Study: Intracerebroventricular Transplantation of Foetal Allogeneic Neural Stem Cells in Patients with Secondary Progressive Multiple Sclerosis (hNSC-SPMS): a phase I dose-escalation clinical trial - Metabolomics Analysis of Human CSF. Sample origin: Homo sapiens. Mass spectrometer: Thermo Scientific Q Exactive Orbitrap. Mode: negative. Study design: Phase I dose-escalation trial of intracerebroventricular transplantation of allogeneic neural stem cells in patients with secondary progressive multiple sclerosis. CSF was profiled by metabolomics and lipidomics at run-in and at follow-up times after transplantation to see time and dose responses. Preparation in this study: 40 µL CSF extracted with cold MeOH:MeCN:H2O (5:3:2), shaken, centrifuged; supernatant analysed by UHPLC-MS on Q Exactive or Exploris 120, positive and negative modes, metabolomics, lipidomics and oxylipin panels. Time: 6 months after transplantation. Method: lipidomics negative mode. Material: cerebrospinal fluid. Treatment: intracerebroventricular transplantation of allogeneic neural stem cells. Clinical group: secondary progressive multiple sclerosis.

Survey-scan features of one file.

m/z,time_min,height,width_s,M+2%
320.927,0.51,2.1e4,7,-
224.129,0.51,1.5e4,37,-
307.932,0.51,1.5e4,5,-
150.988,0.52,6.4e4,7,-
325.927,0.52,1.8e4,6,-
546.962,0.52,1.4e4,15,-
746.139,0.52,1.2e4,4,-
187.097,0.52,1.0e4,36,-
225.062,0.52,7.6e4,9,-
351.016,0.52,2.3e4,21,-
152.967,0.52,2.1e4,7,-
194.988,0.52,1.7e4,12,-
322.926,0.52,1.5e4,5,-
308.931,0.52,1.3e4,3,-
710.968,0.52,1.0e4,9,-
224.032,0.53,6.5e4,10,-
305.031,0.53,3.7e4,6,-
323.927,0.53,2.6e4,6,-
284.030,0.53,2.2e4,23,-
310.931,0.53,2.1e4,9,-
328.929,0.53,1.5e4,5,-
168.036,0.53,1.4e4,5,-
227.022,0.53,1.3e4,17,-
227.094,0.53,1.2e4,33,-
309.932,0.53,1.0e4,2,-
209.067,0.54,4.7e4,10,-
326.926,0.54,4.0e4,6,-
291.147,0.54,9.3e3,3,-
162.066,0.55,3.4e4,43,-
243.036,0.55,2.2e4,8,-
189.103,0.55,1.8e4,39,-
195.077,0.55,1.4e4,41,-
628.966,0.55,1.3e4,9,-
137.035,0.55,9.7e3,8,-
258.125,0.55,8.7e3,3,-
269.013,0.55,3.3e4,57,-
242.038,0.55,2.8e4,7,-
196.109,0.55,2.8e4,55,-
247.031,0.55,1.5e4,6,-
208.098,0.55,8.5e3,2,-
